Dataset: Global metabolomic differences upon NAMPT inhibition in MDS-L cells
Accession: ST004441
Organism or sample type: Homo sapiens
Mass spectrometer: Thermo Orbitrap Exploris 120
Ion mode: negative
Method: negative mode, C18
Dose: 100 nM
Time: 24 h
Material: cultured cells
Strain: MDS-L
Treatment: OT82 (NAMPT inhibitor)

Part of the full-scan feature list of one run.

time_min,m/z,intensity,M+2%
3.73,115.950,4.6e4,-
3.73,269.249,4.4e4,-
3.73,301.093,3.9e4,-
3.73,316.997,3.7e4,-
3.74,175.061,3.0e5,-
3.74,143.071,1.9e5,-
3.74,163.040,9.8e4,-
3.74,199.061,9.1e4,-
3.74,474.388,8.3e4,-
3.74,169.087,8.0e4,-
3.74,248.582,7.6e4,-
3.74,431.320,7.3e4,-
3.74,272.820,6.4e4,-
3.74,222.121,5.8e4,-
3.74,243.051,5.7e4,-
3.74,453.271,4.8e4,-
3.74,333.119,4.6e4,-
3.74,100.934,2.3e5,-
3.74,97.066,2.0e5,-
3.74,157.051,1.4e5,-
3.74,261.098,1.3e5,-
3.74,255.088,1.1e5,-
3.74,289.093,8.9e4,-
3.74,157.886,7.9e4,-
3.74,139.038,7.3e4,-
3.74,114.020,6.8e4,-
3.74,131.071,6.6e4,-
3.74,127.077,6.4e4,-
3.74,306.197,6.4e4,-
3.74,343.140,5.6e4,-
3.74,331.104,5.5e4,-
3.74,196.029,4.9e4,-
3.74,100.004,4.8e4,-
3.75,210.044,3.5e5,-
3.75,131.035,2.7e5,-
3.75,121.030,2.1e5,-
3.75,168.034,2.1e5,-
3.75,285.083,2.1e5,-
3.75,227.093,2.0e5,-
3.75,533.352,1.8e5,-
3.75,152.986,1.8e5,-
3.75,189.077,1.6e5,-
3.75,259.082,1.6e5,-
3.75,140.986,1.2e5,-
3.75,257.846,1.2e5,-
3.75,102.020,1.2e5,-
3.75,146.046,9.4e4,-
3.75,237.098,8.6e4,-
3.75,285.098,8.2e4,-
3.75,257.067,7.4e4,-
3.75,315.109,7.3e4,-
3.75,143.035,7.0e4,-
3.75,136.991,6.4e4,-
3.75,286.986,5.9e4,-
3.75,145.014,5.7e4,-
3.75,130.051,5.6e4,-
3.75,373.023,5.1e4,-
3.75,359.171,5.0e4,-
3.75,165.056,4.8e4,-
3.75,111.009,4.4e4,-
3.75,315.018,4.1e4,-
3.75,273.171,4.0e4,-
3.75,93.001,3.9e4,-
3.75,299.099,3.9e5,-
3.75,165.019,3.8e5,-
3.75,94.981,3.7e5,-
3.75,245.103,3.2e5,-
3.75,273.098,3.1e5,-
3.75,103.004,3.0e5,-
3.75,248.080,2.5e5,-
3.75,883.534,2.4e5,-
3.75,187.061,2.4e5,-
3.75,217.072,2.2e5,-
3.75,138.971,1.9e5,-
3.75,185.082,1.9e5,-
3.75,229.072,1.8e5,-
3.75,287.114,1.8e5,-
3.75,213.077,1.7e5,-
3.75,189.040,1.7e5,-
3.75,161.100,1.6e5,-
3.75,243.087,1.6e5,-
3.75,833.519,1.5e5,-
3.75,273.134,1.5e5,-
3.75,241.108,1.5e5,-
3.75,245.067,1.4e5,-
3.75,247.082,1.4e5,-
3.75,467.287,1.4e5,-
3.75,132.030,1.3e5,-
3.75,425.185,1.3e5,-
3.75,133.051,1.2e5,-
3.75,240.077,1.1e5,-
3.75,199.061,1.1e5,-
3.75,170.007,1.1e5,-
3.75,231.051,1.1e5,-
3.75,247.119,1.1e5,-
3.75,159.030,9.4e4,-
3.75,183.066,9.4e4,-
3.75,887.564,9.4e4,-
3.75,315.145,9.3e4,-
3.75,185.046,8.6e4,-
